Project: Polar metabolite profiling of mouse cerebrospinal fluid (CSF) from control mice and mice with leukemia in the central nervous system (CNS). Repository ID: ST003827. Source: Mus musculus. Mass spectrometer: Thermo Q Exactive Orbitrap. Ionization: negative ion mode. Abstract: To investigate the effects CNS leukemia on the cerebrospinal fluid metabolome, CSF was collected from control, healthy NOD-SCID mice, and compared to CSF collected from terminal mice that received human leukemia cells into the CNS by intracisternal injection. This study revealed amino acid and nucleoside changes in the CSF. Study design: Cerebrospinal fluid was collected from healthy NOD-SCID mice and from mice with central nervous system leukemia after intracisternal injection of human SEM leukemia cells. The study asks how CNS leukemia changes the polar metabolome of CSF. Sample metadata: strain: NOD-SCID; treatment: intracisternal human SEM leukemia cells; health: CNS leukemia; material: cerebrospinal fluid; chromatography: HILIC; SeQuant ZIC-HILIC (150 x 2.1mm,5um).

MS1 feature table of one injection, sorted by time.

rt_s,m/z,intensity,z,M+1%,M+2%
683,364.991,3.3e6,-,-,-
683,321.985,3.2e6,-,-,-
683,426.937,2.1e6,-,-,-
683,260.993,1.9e6,-,-,-
683,229.987,1.8e6,-,-,-
683,572.978,1.3e6,-,-,-
683,352.042,7.3e5,-,-,-
683,352.972,6.9e5,-,-,-
684,261.949,3.8e6,-,-,-
684,221.030,1.2e6,-,-,-
684,259.023,1.0e6,-,-,-
684,110.991,9.3e5,-,-,-
684,197.977,8.6e5,-,-,-
684,303.084,8.5e5,-,-,-
684,156.030,6.9e5,-,-,-
684,183.030,6.4e5,-,-,-
684,153.019,5.7e5,-,-,-
684,178.992,5.7e5,-,-,-
684,467.046,5.1e5,-,-,-
685,350.042,1.6e6,-,-,-
685,375.058,7.9e5,-,-,-
685,337.048,7.5e5,-,-,-
685,310.989,5.5e5,-,-,-
685,396.971,1.7e6,-,-,-
685,184.986,9.4e5,-,-,-
685,185.009,6.6e5,-,-,-
685,166.051,5.5e5,-,-,-
685,200.986,5.4e5,-,-,-
685,291.053,5.0e5,-,-,-
685,381.038,4.9e5,-,-,-
687,201.052,8.4e5,-,-,-
687,204.999,5.5e5,-,-,-
688,341.073,3.6e6,-,-,-
689,135.025,2.6e6,-,-,-
689,135.073,8.9e5,-,-,-
689,186.077,5.0e5,-,-,-
689,260.041,4.7e5,-,-,-
690,422.039,3.1e6,-,-,-
690,135.037,2.7e6,-,-,-
690,204.051,2.0e6,-,-,-
690,201.004,1.8e6,-,-,-
690,134.046,1.6e6,-,-,-
690,421.043,9.8e5,-,-,-
690,357.047,9.3e5,-,-,-
690,152.035,8.3e5,-,-,-
690,342.076,5.7e5,-,-,-
690,190.036,4.7e5,-,-,-
692,91.040,5.3e6,-,-,-
692,206.031,2.3e6,-,-,-
692,72.993,2.3e6,-,-,-
692,396.971,1.4e6,-,-,-
692,121.003,1.2e6,-,-,-
692,151.051,9.0e5,-,-,-
692,119.003,7.1e5,-,-,-
692,162.041,6.8e5,-,-,-
692,261.966,5.4e5,-,-,-
693,366.068,8.6e5,1,25,-
693,234.062,5.2e6,1,9,-
693,120.002,3.5e6,-,-,-
693,404.028,2.5e6,1,20,-
693,152.989,1.8e6,-,-,-
693,360.058,7.0e5,-,-,-
693,153.990,6.6e5,-,-,-
693,364.021,6.2e5,-,-,-
693,219.032,5.1e5,-,-,-
693,135.022,5.0e5,-,-,-
693,290.021,4.9e5,-,-,-
694,259.985,2.1e6,-,-,-
694,350.976,1.8e6,-,-,-
694,602.988,1.7e6,-,-,-
694,364.992,1.5e6,-,-,-
694,276.988,9.4e5,-,-,-
694,229.987,6.7e5,-,-,-
694,321.985,6.1e5,-,-,-
694,262.057,5.1e5,-,-,-
695,245.994,4.9e6,-,-,-
695,263.022,4.3e6,1,8,-
695,291.017,2.3e6,-,-,-
695,262.025,8.9e5,-,-,-
695,118.994,7.1e5,-,-,-
695,319.012,7.0e5,-,-,-
695,160.062,6.8e5,-,-,-
695,203.001,6.8e5,-,-,-
695,135.071,6.7e5,-,-,-
695,293.032,5.6e5,-,-,-
695,182.046,5.2e5,-,-,-
695,74.025,4.8e5,-,-,-
695,299.041,4.7e5,-,-,-
696,365.017,2.0e6,1,18,-
696,368.977,1.4e6,-,-,-
696,334.022,1.0e6,-,-,-
696,277.001,8.8e5,-,-,-
696,280.961,8.4e5,-,-,-
696,403.033,6.5e5,-,-,-
697,149.009,5.0e6,-,-,-
697,316.012,6.7e5,-,-,-
697,358.939,5.0e5,-,-,-
697,165.019,4.7e5,-,-,-
698,135.056,1.8e6,-,-,-
698,306.047,5.9e5,-,-,-
698,166.054,5.1e5,-,-,-
699,602.988,9.8e5,-,-,-
700,257.982,2.6e6,-,-,-
700,197.978,1.0e6,-,-,-
700,197.996,7.7e5,-,-,-
700,264.073,6.3e5,-,-,-
700,336.077,6.3e5,1,10,-
701,219.015,3.6e6,1,9,-
701,395.028,2.5e6,-,-,-
701,273.025,2.1e6,1,13,8
701,297.026,8.3e5,-,-,-
701,265.057,8.0e5,-,-,-
701,339.057,7.4e5,-,-,-
701,154.003,6.3e5,-,-,-
701,460.901,5.3e5,-,-,-
701,135.986,5.0e5,-,-,-
701,157.014,4.7e5,-,-,-
702,336.026,1.8e6,-,-,-
702,440.998,7.8e5,-,-,-
702,394.032,5.2e5,-,-,-
703,257.982,3.5e6,-,-,-
703,353.054,1.7e6,1,14,-
703,350.976,1.2e6,-,-,-
703,143.035,1.1e6,-,-,-
703,292.068,1.0e6,-,-,-
703,130.999,5.9e5,-,-,-
703,235.046,5.7e5,-,-,-
703,335.063,5.4e5,-,-,-
703,349.078,5.3e5,-,-,-
703,194.046,5.1e5,-,-,-
703,345.047,5.0e5,-,-,-
703,168.981,4.9e5,-,-,-
703,300.036,4.7e5,-,-,-
704,303.036,3.9e6,1,12,-
705,100.988,3.2e6,-,-,-
705,179.020,1.7e6,-,-,-
705,343.031,9.7e5,1,17,-
705,312.008,8.3e5,-,-,-
705,197.996,7.9e5,-,-,-
705,237.025,5.6e5,-,-,-
705,439.035,5.4e5,-,-,-
705,405.048,5.1e5,-,-,-
706,417.053,1.3e6,1,15,-
706,367.033,8.2e5,-,-,-
706,313.004,3.8e6,-,-,-
706,381.049,3.8e6,1,12,-
706,397.044,2.3e6,1,10,-
706,406.044,2.0e6,1,16,-
706,263.041,1.9e6,-,-,-
706,267.036,1.9e6,-,-,-
706,443.014,1.7e6,1,11,-
706,424.055,1.7e6,-,-,-
706,127.999,1.5e6,-,-,-
706,441.051,1.3e6,1,24,-
706,165.033,1.2e6,-,-,-
706,403.053,1.2e6,-,-,-
706,380.053,1.1e6,-,-,-
706,165.048,9.6e5,-,-,-
706,383.064,7.5e5,-,-,-
706,233.030,6.3e5,-,-,-
706,354.068,6.2e5,-,-,-
706,82.030,6.0e5,-,-,-
706,481.065,5.5e5,-,-,-
706,453.089,5.4e5,-,-,-
706,396.047,5.4e5,-,-,-
708,187.025,4.1e6,-,-,-
708,364.991,1.8e6,1,15,-
708,350.976,1.4e6,-,-,-
708,337.041,1.4e6,1,15,-
708,409.044,1.2e6,-,-,-
708,246.990,1.0e6,-,-,-
708,165.035,9.6e5,-,-,-
708,426.938,9.3e5,-,-,-
708,605.004,8.1e5,-,-,-
708,260.993,6.3e5,-,-,-
708,209.022,6.3e5,-,-,-
708,301.057,5.5e5,-,-,-
708,323.043,5.0e5,-,-,-
709,497.060,1.3e6,1,21,-
709,263.022,4.3e6,-,-,-
709,336.058,2.7e6,1,12,-
709,362.085,1.4e6,1,14,-
709,88.985,1.4e6,-,-,-
709,379.089,9.8e5,-,-,-
709,377.015,6.8e5,-,-,-
709,423.058,5.9e5,-,-,-
709,215.056,5.5e5,-,-,-
710,304.000,3.1e6,-,-,-
710,235.027,1.5e6,-,-,-
710,323.975,5.7e5,-,-,-
711,245.011,2.4e6,-,-,-
711,418.960,2.0e6,-,-,-
711,166.975,1.3e6,-,-,-
711,188.020,1.0e6,-,-,-
711,244.015,8.0e5,-,-,-
712,128.968,2.4e6,-,-,-
712,277.001,2.0e6,-,-,-
712,340.982,1.7e6,-,-,-
712,131.999,1.1e6,-,-,-
712,262.025,9.9e5,-,-,-
712,158.010,9.6e5,-,-,-
712,410.991,8.6e5,-,-,-
712,361.023,8.4e5,-,-,-
712,161.026,8.2e5,-,-,-
712,307.030,6.7e5,-,-,-
712,203.001,5.0e5,-,-,-
712,191.037,4.7e5,-,-,-
714,132.995,4.7e6,-,-,-
714,204.980,4.1e6,-,-,-
714,221.939,3.8e6,-,-,-
714,299.917,3.8e6,1,26,-
714,290.948,2.9e6,1,14,16
714,278.016,2.3e6,-,-,-
714,364.053,1.8e6,-,-,-
714,200.953,1.4e6,-,-,-
714,203.984,1.3e6,-,-,-
714,88.992,1.2e6,-,-,-
714,89.010,1.2e6,-,-,-
714,338.967,1.1e6,1,4,-
714,149.954,1.1e6,-,-,-
714,296.026,1.1e6,-,-,-
714,416.944,6.4e5,1,10,-
714,305.063,5.4e5,-,-,-
714,276.005,5.3e5,-,-,-
714,306.926,4.9e5,-,-,-
714,153.020,4.8e5,-,-,-
714,130.966,4.8e5,-,-,-
715,323.007,6.6e5,-,-,-
716,90.992,4.0e6,-,-,-
716,233.011,3.3e6,1,9,-
716,88.991,2.5e6,-,-,-
716,257.982,2.0e6,-,-,-
716,200.965,1.1e6,-,-,-
716,205.036,1.1e6,-,-,-
716,110.970,9.0e5,-,-,-
716,335.007,6.6e5,-,-,-
716,144.946,6.6e5,-,-,-
716,178.983,6.1e5,-,-,-
716,321.009,5.9e5,-,-,-
716,426.936,5.4e5,-,-,-
716,114.984,5.3e5,-,-,-
717,300.914,2.4e6,-,-,-
717,226.932,1.8e6,-,-,-
717,242.031,1.4e6,-,-,-
717,154.947,1.2e6,-,-,-
717,232.015,1.0e6,-,-,-
717,202.942,5.6e5,-,-,-
717,324.057,5.1e5,-,-,-
717,251.005,5.0e5,-,-,-
717,308.073,4.8e5,-,-,-
719,335.062,2.7e6,-,-,-
719,376.895,1.4e6,1,13,16
719,210.972,1.3e6,-,-,-
719,269.015,1.0e6,-,-,-
719,135.026,6.0e5,-,-,-
719,617.155,5.3e5,1,30,-
719,288.950,4.9e5,-,-,-
720,304.012,1.1e6,-,-,-
720,185.009,6.1e5,-,-,-
720,153.990,5.9e5,-,-,-
722,301.020,8.4e5,1,19,-
722,204.999,2.3e6,-,-,-
722,261.006,1.4e6,-,-,-
722,286.001,1.0e6,-,-,-
722,270.992,9.5e5,-,-,-
722,246.062,7.5e5,-,-,-
722,285.025,6.1e5,-,-,-
722,201.004,5.5e5,-,-,-
722,290.052,4.8e5,-,-,-
722,231.051,4.8e5,-,-,-
722,183.030,4.7e5,-,-,-
724,88.991,1.5e6,-,-,-
724,135.035,5.9e5,-,-,-
724,272.919,4.8e5,-,-,-
725,219.015,1.0e6,-,-,-
725,293.052,5.8e5,-,-,-
725,139.974,4.8e5,-,-,-
726,350.976,4.0e6,1,14,10
726,423.023,3.9e6,1,14,-
726,426.938,3.2e6,-,-,-
726,364.992,2.1e6,1,14,-
726,276.988,1.6e6,-,-,-
726,289.001,1.1e6,-,-,-
726,534.943,1.1e6,-,-,-
726,335.007,1.1e6,-,-,-
726,260.993,9.9e5,-,-,-
726,422.027,9.4e5,-,-,-
726,393.013,6.9e5,-,-,-
727,276.036,5.7e6,-,-,-
727,170.010,1.3e6,-,-,-
727,243.051,7.1e5,-,-,-
727,236.938,7.0e5,-,-,-
729,98.956,2.9e6,-,-,-
729,216.910,2.0e6,-,-,-
729,197.996,1.0e6,-,-,-
729,140.967,1.0e6,-,-,-
729,195.927,6.8e5,-,-,-
729,314.865,6.6e5,-,-,-
729,196.932,5.0e5,-,-,-
729,137.036,4.9e5,-,-,-
730,196.923,2.4e6,-,-,-
730,285.988,9.7e5,-,-,-
730,320.063,9.0e5,-,-,-
730,174.041,8.7e5,-,-,-
730,203.020,8.3e5,-,-,-
730,176.917,5.4e5,-,-,-
732,186.005,3.6e6,-,-,-
732,409.044,2.1e6,-,-,-
732,142.015,2.0e6,-,-,-
732,391.033,1.7e6,1,21,-
732,197.978,1.2e6,-,-,-
732,482.962,1.2e6,1,6,-
732,153.990,9.8e5,-,-,-
732,191.010,9.4e5,-,-,-
732,388.033,7.6e5,-,-,-
732,408.048,5.4e5,-,-,-
732,157.014,4.9e5,-,-,-
732,320.007,4.8e5,-,-,-
732,174.938,4.7e5,-,-,-
733,254.982,1.3e6,-,-,-
733,288.987,1.2e6,-,-,-
733,351.038,5.3e6,1,14,-
733,304.983,3.5e6,1,7,5
733,381.049,3.4e6,1,13,-
733,363.038,3.1e6,-,-,-
733,379.033,3.0e6,1,12,-
733,233.011,2.8e6,-,-,-
733,321.028,2.4e6,-,-,-
733,307.048,2.2e6,-,-,-
733,393.013,2.1e6,-,-,-
733,362.993,1.9e6,-,-,-
733,350.042,1.7e6,-,-,-
733,263.022,1.5e6,-,-,-
733,212.989,1.5e6,-,-,-
733,275.013,1.4e6,1,19,-
733,118.942,1.3e6,-,-,-
733,378.037,1.1e6,-,-,-
733,349.023,8.3e5,-,-,-
733,291.017,8.1e5,-,-,-
733,277.039,6.9e5,-,-,-
733,337.059,6.7e5,-,-,-
733,392.016,6.6e5,-,-,-
733,231.000,6.0e5,-,-,-
733,306.053,5.0e5,-,-,-
733,274.057,4.7e5,-,-,-
735,407.028,4.2e6,1,14,-
735,335.043,4.1e6,1,12,-
735,221.030,2.9e6,1,9,-
735,422.039,1.3e6,-,-,-
735,334.047,1.0e6,-,-,-
735,362.042,1.0e6,-,-,-
735,353.054,9.8e5,-,-,-
735,191.029,8.8e5,-,-,-
735,424.042,7.4e5,-,-,-
735,100.986,6.7e5,-,-,-
735,365.054,6.3e5,-,-,-
735,404.029,6.2e5,-,-,-
735,297.883,5.2e5,-,-,-
735,421.043,5.0e5,-,-,-
735,437.038,5.0e5,-,-,-
735,295.885,4.7e5,-,-,-
736,492.933,6.0e6,1,18,13
736,257.982,5.4e6,-,-,-
736,423.023,5.4e6,1,14,-
736,364.992,2.5e6,1,10,-
736,259.985,1.8e6,-,-,-
736,426.938,1.3e6,-,-,-
736,350.976,1.3e6,1,16,-
736,422.026,1.3e6,-,-,-
736,335.007,1.1e6,-,-,-
736,406.032,1.0e6,-,-,-
736,276.988,9.4e5,-,-,-
736,289.001,6.5e5,-,-,-
736,260.993,5.2e5,-,-,-
737,85.029,3.5e6,-,-,-
737,197.995,1.1e6,-,-,-
737,271.010,9.9e5,-,-,-
737,289.029,8.1e5,-,-,-
737,154.003,6.3e5,-,-,-
737,440.050,4.9e5,1,10,-
738,231.015,3.3e6,-,-,-
738,294.994,2.0e6,1,7,-
738,318.047,1.6e6,-,-,-
738,197.979,1.5e6,-,-,-
738,153.991,8.3e5,-,-,-
738,380.084,8.2e5,1,20,-
738,191.011,7.8e5,-,-,-
738,112.012,7.7e5,-,-,-
738,438.034,7.6e5,1,28,-
738,335.026,6.7e5,-,-,-
738,293.997,6.2e5,-,-,-
740,372.972,4.8e5,-,-,-
741,449.058,1.5e6,1,18,-
741,366.068,7.0e5,1,7,-
741,91.040,4.9e6,-,-,-
741,96.970,4.5e6,-,-,-
741,98.967,1.8e6,-,-,-
741,244.046,1.6e6,-,-,-
741,198.986,1.1e6,-,-,-
741,233.011,7.1e5,-,-,-
